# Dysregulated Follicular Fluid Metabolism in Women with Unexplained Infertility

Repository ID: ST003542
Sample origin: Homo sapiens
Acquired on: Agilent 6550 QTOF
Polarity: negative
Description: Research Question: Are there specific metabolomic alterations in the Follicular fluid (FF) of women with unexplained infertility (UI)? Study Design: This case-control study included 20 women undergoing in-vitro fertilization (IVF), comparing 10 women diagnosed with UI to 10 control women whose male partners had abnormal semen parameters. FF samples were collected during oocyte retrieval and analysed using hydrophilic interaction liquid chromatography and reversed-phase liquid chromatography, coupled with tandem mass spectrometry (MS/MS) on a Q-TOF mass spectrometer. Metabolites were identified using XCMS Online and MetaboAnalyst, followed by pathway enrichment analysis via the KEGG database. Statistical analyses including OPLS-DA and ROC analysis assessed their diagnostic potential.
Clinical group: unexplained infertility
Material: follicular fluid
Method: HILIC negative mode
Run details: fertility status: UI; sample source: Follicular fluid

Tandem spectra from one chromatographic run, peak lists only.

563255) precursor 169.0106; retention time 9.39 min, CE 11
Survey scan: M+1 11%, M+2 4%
top at m/z 125.0208.
mid at m/z 123.9917, 126.0244, 132.8622, 134.8633, 136.8565, 151.0168, 169.0082.

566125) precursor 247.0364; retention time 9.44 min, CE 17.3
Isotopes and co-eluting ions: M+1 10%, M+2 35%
top at m/z 132.9914, 175.0399.
high at m/z 110.9319, 154.9361, 158.9402, 160.0553, 163.0508, 184.9852, 205.1106, 219.8323, 229.0132, 232.8431.
mid at m/z 102.9897, 146.0305, 151.0224.

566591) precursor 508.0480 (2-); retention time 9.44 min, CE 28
top at m/z 840.1389.
high at m/z 841.1397.
mid at m/z 134.0251, 324.3531, 419.5685, 420.0687, 420.5698, 421.0255, 421.0678, 812.1490, 839.1290, 840.0511, 842.1387.
low at m/z 118.0194, 281.0132, 311.9826, 356.0677, 360.5477, 370.7505, 420.0088, 785.1518, 811.1384.

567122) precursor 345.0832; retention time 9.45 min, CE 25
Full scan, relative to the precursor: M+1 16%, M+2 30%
top at m/z 119.0140, 345.0802.
high at m/z 237.0403, 245.0890, 253.0294, 254.0377.
mid at m/z 101.0480, 118.0245, 121.0164, 134.0232, 137.0922, 139.0724, 139.9905, 153.1000, 166.9856, 171.0046, 237.0084, 238.0206, 248.9350, 248.9732, 274.8761, 283.1293.

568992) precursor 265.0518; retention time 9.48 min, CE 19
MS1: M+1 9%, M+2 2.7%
top at m/z 111.0056.
mid at m/z 112.0090.
low at m/z 110.0652, 121.0280, 179.0285.

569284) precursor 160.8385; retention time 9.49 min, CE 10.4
top at m/z 160.8377.
mid at m/z 134.9726, 135.0126.

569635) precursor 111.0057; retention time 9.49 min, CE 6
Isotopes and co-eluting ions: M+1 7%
top at m/z 111.0069.

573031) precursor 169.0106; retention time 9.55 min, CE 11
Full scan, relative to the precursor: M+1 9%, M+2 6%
top at m/z 125.0207.
mid at m/z 104.9932, 107.0083, 125.0877, 126.0267, 126.9990, 129.0516, 132.8664, 134.8596, 136.8598, 136.9334, 154.9435, 169.0077.
low at m/z 124.0152, 136.8272.

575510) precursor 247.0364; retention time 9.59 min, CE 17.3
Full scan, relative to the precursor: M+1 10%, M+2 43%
top at m/z 159.0445, 191.0284, 192.9539.
high at m/z 104.9669, 111.0053, 119.0043, 175.0364, 176.8547, 190.0291, 205.0557, 216.9044, 219.9896.
mid at m/z 156.9842, 179.0160.

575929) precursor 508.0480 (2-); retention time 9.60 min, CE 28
top at m/z 840.1360.
high at m/z 420.0641, 841.1397.
mid at m/z 356.6361, 383.9358, 405.5681, 407.0768, 420.0290, 420.5732, 421.0726, 421.5539, 442.0637, 649.1064, 811.1216, 811.1485, 812.0951, 812.1399, 813.1406, 839.1231, 840.0517, 841.0002, 842.1469.

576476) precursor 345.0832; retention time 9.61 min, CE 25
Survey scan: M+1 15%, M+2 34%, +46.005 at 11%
top at m/z 119.0124, 253.0345, 345.0812.
high at m/z 237.0358.
mid at m/z 107.0350, 113.0718, 114.9990, 118.0172, 120.0122, 121.0271, 137.0797, 142.0156, 205.0280, 208.0135, 209.0418, 238.0343, 245.0712, 245.0928, 248.9406, 248.9675, 254.0354, 267.0400.

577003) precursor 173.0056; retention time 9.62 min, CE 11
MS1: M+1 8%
top at m/z 119.0151, 130.9623, 132.9901.
high at m/z 101.0032, 129.0326, 133.0297, 134.9721, 136.9305, 138.9304, 143.0106, 145.0309, 154.9448.
mid at m/z 102.9822, 108.9928, 115.9902, 116.9967, 118.9910, 130.0483, 136.8597, 142.8887, 155.9998, 156.9404.

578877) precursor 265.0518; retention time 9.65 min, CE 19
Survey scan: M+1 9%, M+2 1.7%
top at m/z 111.0059.
low at m/z 111.9967, 112.0096, 129.0157, 154.9944, 186.1110, 205.0409.

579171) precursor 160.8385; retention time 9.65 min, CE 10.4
top at m/z 160.8371.
high at m/z 118.0268, 119.0292.
mid at m/z 124.8733.

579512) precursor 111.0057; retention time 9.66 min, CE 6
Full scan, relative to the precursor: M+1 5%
top at m/z 111.0071.

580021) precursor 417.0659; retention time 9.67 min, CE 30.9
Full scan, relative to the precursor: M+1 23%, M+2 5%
top at m/z 329.0874.
high at m/z 330.0921.
mid at m/z 106.0276, 107.0347, 115.0512, 117.0190, 119.0151, 209.0459, 209.0595, 238.0467, 255.8548, 300.0839, 301.0815, 331.0869, 347.0934.
low at m/z 104.9977, 106.0141, 108.0179, 121.0129, 203.0511, 210.0164, 373.0360.

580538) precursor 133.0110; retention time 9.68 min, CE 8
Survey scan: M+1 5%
top at m/z 115.0013.
high at m/z 107.0283, 114.9855, 130.9612.
mid at m/z 101.9249, 133.0094.

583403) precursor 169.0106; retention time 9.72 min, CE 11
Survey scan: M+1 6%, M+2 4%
top at m/z 125.0207.
high at m/z 134.8630.
mid at m/z 124.0150.
low at m/z 169.0072.

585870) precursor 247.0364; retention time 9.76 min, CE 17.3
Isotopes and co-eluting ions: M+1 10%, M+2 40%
top at m/z 163.0224, 208.9984, 210.9714.
high at m/z 173.0552, 184.0057, 233.1514.
mid at m/z 199.9915, 212.9683.

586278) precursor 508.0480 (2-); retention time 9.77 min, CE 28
top at m/z 840.1366.
high at m/z 420.0705, 841.1441.
mid at m/z 357.5577, 405.5656, 406.0533, 407.0550, 407.0776, 420.5681, 421.0720, 796.1471, 797.1440, 811.1309, 812.1401, 839.1190, 842.0627, 842.1337.
low at m/z 417.7588, 438.0568, 783.1263, 840.3246, 841.0339.

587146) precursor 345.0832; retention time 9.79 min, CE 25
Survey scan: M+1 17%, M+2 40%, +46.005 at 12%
top at m/z 119.0148, 253.0308.
high at m/z 115.0276, 118.0226, 120.0150, 183.0979, 217.0741, 245.0864, 272.8241, 345.0799.
mid at m/z 106.0253, 122.0191, 132.9414, 141.0132, 145.0441, 161.0163, 177.9913, 208.0353, 224.0338, 226.0657, 248.9641, 303.1212.

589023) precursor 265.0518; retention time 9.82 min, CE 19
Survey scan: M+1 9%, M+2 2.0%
top at m/z 111.0055.
mid at m/z 112.0090.
low at m/z 101.0194, 135.0096, 154.9924.

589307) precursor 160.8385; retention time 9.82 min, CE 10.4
top at m/z 118.0278, 160.8353.
mid at m/z 144.8933, 156.1122.

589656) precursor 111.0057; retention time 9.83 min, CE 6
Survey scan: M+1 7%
top at m/z 111.0062.

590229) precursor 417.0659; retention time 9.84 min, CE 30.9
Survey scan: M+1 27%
top at m/z 329.0888.
high at m/z 107.0349, 330.0909.
mid at m/z 107.0139, 134.0117, 145.0125, 146.0189, 201.0730, 208.0304, 209.0436, 250.9770, 281.0533, 303.0784, 329.0408, 331.0962.
low at m/z 108.0321, 146.0450, 158.0869, 206.0045, 218.0946, 288.9959, 300.0853.

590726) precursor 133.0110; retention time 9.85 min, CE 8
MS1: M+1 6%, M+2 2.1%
top at m/z 107.0337, 114.9993, 133.0098.
high at m/z 100.9151, 100.9262.
low at m/z 115.0400.

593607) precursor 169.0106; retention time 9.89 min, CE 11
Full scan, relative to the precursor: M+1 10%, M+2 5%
top at m/z 125.0215.
mid at m/z 104.9883, 107.0102, 111.0726, 126.0232, 127.0225, 134.8475, 134.8629, 136.8717, 136.9338.
low at m/z 124.0149, 132.8647, 136.9077, 138.9944, 154.0184.

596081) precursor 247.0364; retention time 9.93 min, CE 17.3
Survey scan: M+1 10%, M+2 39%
top at m/z 128.0253, 128.9965, 137.0203, 146.0144.
high at m/z 119.0214, 175.0350, 176.0334.
mid at m/z 123.8831, 175.0074, 212.9357.

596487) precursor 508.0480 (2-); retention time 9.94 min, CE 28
top at m/z 840.1361, 841.1433.
high at m/z 420.0698.
mid at m/z 178.4838, 211.1604, 356.0793, 381.7918, 406.0621, 407.0805, 420.0424, 420.5730, 640.5759, 797.1463, 812.1355, 839.1271, 842.1445.
low at m/z 228.0379, 390.2792, 419.5684, 576.0898, 794.1257, 795.1438.

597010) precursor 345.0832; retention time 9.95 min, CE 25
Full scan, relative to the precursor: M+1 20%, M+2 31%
top at m/z 345.0796.
high at m/z 119.0136, 120.0188, 245.0904.
mid at m/z 107.0304, 140.9949, 143.1017, 145.0225, 160.0302, 181.0502, 225.0362, 232.9825, 246.1007, 252.0488, 252.9723, 253.0317, 254.0380, 255.0479, 258.8208, 264.0328, 288.9885, 302.0828.

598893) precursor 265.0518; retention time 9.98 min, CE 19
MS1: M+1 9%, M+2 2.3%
top at m/z 111.0058.
mid at m/z 112.0091.
low at m/z 113.0046, 129.0177, 169.0070, 185.8813, 221.0211.

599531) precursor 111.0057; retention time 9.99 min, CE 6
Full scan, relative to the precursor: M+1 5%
top at m/z 111.0013.

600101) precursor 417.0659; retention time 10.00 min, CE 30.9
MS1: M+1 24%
top at m/z 329.0864.
high at m/z 330.0869.
mid at m/z 107.0351, 119.0157, 209.0468, 347.0998.
low at m/z 106.0132, 111.0795, 120.0076, 127.0736, 134.0217, 146.0127, 174.0547, 202.0503, 233.0516, 246.0319, 300.0767, 300.1092, 301.0821, 334.1393, 348.1022, 356.9906.

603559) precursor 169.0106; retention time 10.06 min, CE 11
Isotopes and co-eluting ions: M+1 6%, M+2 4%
top at m/z 125.0212.
mid at m/z 124.0154, 126.0239, 127.0735, 134.8614, 169.0110.
low at m/z 107.0351, 121.9977, 124.8811, 125.0765, 127.0186, 130.0507, 132.8648, 134.8377, 136.8557, 136.9331, 140.9760.

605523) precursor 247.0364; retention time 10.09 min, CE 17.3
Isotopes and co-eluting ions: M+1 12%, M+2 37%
top at m/z 119.0150, 127.9967, 186.0661, 228.9247.
high at m/z 122.0221, 161.0174, 213.1923.

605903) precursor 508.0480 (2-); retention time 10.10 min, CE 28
top at m/z 420.0679, 840.1385, 841.1411.
high at m/z 842.1483.
mid at m/z 118.0230, 135.0094, 191.9853, 399.0769, 406.0642, 419.5616, 420.5669, 421.0715, 768.1470, 770.1435, 785.1048, 795.1381, 796.1211, 796.1514, 811.1274, 813.1217, 841.0317, 843.1536.

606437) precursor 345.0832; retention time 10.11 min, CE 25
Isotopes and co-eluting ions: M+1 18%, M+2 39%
top at m/z 119.0143, 253.0341, 345.0794.
high at m/z 118.0282, 119.0272, 122.0268, 134.0225, 245.0438.
mid at m/z 131.0449, 165.9681, 172.1083, 176.0174, 181.0524, 209.0437, 224.0292, 238.1056, 246.0942, 254.0258, 260.9854, 303.1085, 308.9379, 311.0650.

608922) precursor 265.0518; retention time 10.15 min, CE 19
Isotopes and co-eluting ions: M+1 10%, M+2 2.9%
top at m/z 111.0058.
mid at m/z 112.0084.
low at m/z 101.0112, 113.0104, 201.8268, 265.0492.

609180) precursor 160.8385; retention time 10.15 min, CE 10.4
top at m/z 160.8376.
high at m/z 118.0267.
mid at m/z 101.0096.
low at m/z 101.0252, 127.8558.

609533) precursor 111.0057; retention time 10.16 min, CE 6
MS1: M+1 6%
top at m/z 111.0058.
high at m/z 110.9679.

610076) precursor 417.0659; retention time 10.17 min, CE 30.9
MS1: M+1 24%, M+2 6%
top at m/z 329.0856.
high at m/z 330.0886.
mid at m/z 107.0347, 108.0382, 119.0114, 209.0492.
low at m/z 115.0513, 121.0126, 125.0602, 134.0233, 134.0474, 187.0952, 201.0913, 221.1148, 267.0640, 288.0602, 289.1364, 300.0842, 301.0790, 331.0936, 342.9734, 347.0934.

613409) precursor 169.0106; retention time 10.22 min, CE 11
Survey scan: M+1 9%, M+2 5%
top at m/z 125.0187.
mid at m/z 108.0395, 124.0136, 125.1069, 126.0244, 134.8518, 136.8557, 136.9087.
low at m/z 107.0102, 107.9921, 123.0037, 152.9833.

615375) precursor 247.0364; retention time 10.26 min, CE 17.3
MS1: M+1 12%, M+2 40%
top at m/z 155.9713, 162.0148, 175.0428, 208.0229.
high at m/z 101.0070, 173.0628, 198.8949, 207.0000, 220.0224, 228.9859.
mid at m/z 230.8598.

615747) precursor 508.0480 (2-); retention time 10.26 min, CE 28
top at m/z 840.1404, 841.1402.
mid at m/z 118.0245, 134.0184, 405.5616, 406.0647, 406.5767, 420.0700, 420.5705, 796.1403, 812.1491, 839.1305, 842.1418, 843.1571.
low at m/z 249.5367, 254.9826, 355.0585, 359.1259, 360.5659, 457.7302, 547.0369, 811.1270.

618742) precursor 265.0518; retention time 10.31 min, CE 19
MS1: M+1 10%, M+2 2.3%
top at m/z 111.0059.
low at m/z 102.0444, 112.0091.

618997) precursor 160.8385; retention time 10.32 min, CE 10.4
top at m/z 160.8372.
mid at m/z 118.0282, 118.0374, 118.9823, 145.8755.
low at m/z 119.0100.

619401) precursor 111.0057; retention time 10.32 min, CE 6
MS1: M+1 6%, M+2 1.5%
top at m/z 111.0041.

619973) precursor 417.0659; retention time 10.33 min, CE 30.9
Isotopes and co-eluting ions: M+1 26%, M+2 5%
top at m/z 329.0865.
high at m/z 330.0905.
mid at m/z 107.0340, 208.0363, 209.0438, 225.0619, 300.0862, 301.0594, 330.0445.
low at m/z 102.0306, 106.0148, 111.0054, 119.0051, 209.0239, 209.0692, 210.0368, 228.9807, 259.9990, 275.0955, 280.0173, 318.7517, 331.0844.

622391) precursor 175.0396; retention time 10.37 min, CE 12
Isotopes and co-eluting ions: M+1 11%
top at m/z 175.0398.
high at m/z 119.0144.
mid at m/z 101.0033, 101.9989, 116.9945, 120.0076, 132.9902, 133.0134, 134.9520, 136.9335, 138.9142, 143.0007, 143.0173, 145.0278, 156.9356.
low at m/z 130.9651, 132.9127, 134.9722, 137.9332, 141.9948, 159.8900.

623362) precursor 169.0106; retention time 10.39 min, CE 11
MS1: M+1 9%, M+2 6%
top at m/z 125.0205.
high at m/z 169.0118.
mid at m/z 107.0102, 108.0138, 109.0043, 123.9994, 134.8612, 136.8598, 136.9359.
low at m/z 142.0336.

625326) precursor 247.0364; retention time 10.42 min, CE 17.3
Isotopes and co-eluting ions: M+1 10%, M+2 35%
top at m/z 146.0188, 175.0396.
high at m/z 191.0481, 205.1503, 210.9662, 229.0123.

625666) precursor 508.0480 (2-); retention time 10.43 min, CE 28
top at m/z 840.1380, 841.1436.
mid at m/z 112.9806, 128.0332, 351.0235, 355.0658, 357.5044, 376.0859, 393.0090, 419.5639, 420.0585, 420.5721, 421.0610, 767.1415, 768.1633, 812.1445, 813.1420, 840.0200, 841.0565, 842.0898, 842.1395, 843.1453.

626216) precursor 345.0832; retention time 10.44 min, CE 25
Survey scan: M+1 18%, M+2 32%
top at m/z 118.0266, 119.0146, 253.0312.
high at m/z 121.0245, 125.0290, 144.1111, 160.0036, 195.0637, 229.0424, 237.0396, 245.0898, 296.9868, 345.0794.
mid at m/z 137.0230, 139.1052, 168.9572, 169.0461, 196.0179, 216.0284, 246.0877, 254.0327, 273.1237.

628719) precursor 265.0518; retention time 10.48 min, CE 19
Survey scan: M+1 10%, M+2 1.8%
top at m/z 111.0060.
mid at m/z 112.0054.
low at m/z 102.0255, 113.0069, 129.0048, 147.0048, 208.9985.

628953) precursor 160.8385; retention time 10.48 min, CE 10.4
top at m/z 160.8378.
high at m/z 118.0293.

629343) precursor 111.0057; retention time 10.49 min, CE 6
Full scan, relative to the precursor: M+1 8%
top at m/z 110.9977.

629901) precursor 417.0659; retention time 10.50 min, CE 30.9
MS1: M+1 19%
top at m/z 329.0872.
high at m/z 330.0919.
mid at m/z 106.0287, 107.0303, 108.0189, 110.0319, 119.0136, 146.0229, 174.0385, 209.0424, 238.0479, 300.0857, 330.0602, 385.3004.
low at m/z 201.1306, 223.1279, 252.9679, 302.0836, 307.0252, 332.0796, 347.0609, 363.1292.

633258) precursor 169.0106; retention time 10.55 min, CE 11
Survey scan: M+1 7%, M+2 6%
top at m/z 125.0204.
high at m/z 169.0072.
mid at m/z 120.9351, 124.0250, 126.0238, 132.8648, 134.8614, 136.8409, 142.0156.
low at m/z 123.9945, 134.9762, 144.0227.

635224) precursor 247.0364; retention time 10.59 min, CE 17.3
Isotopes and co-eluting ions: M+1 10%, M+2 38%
top at m/z 146.0143, 173.0231, 175.0396.
high at m/z 118.9971, 171.0916, 173.0624.
mid at m/z 176.0456.

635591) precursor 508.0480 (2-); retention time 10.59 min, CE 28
top at m/z 840.1383, 841.1403.
mid at m/z 118.0142, 230.0472, 333.6125, 354.3112, 355.0100, 382.0223, 405.5658, 420.0672, 420.5647, 421.0560, 428.0771, 429.5774, 756.1565, 796.1497, 797.1470, 812.1469, 839.1312, 840.0328, 842.1470.
low at m/z 352.0286.

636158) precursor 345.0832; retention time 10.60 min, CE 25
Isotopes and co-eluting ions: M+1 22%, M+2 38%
top at m/z 119.0141, 345.0829.
high at m/z 115.0483, 245.0891, 253.0339.
mid at m/z 117.0166, 143.0744, 145.0233, 149.8242, 153.0575, 168.1219, 171.1004, 177.1254, 215.0062, 224.0239, 225.0304, 233.0122, 253.0025, 277.1010, 283.9910, 303.0488, 303.1084.

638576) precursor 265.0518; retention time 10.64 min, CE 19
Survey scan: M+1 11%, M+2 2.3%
top at m/z 111.0056.
low at m/z 112.0076, 128.0331, 172.9928, 173.0090, 192.0456.

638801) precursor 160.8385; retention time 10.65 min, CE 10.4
top at m/z 160.8365.
high at m/z 118.0228.
mid at m/z 125.8912.
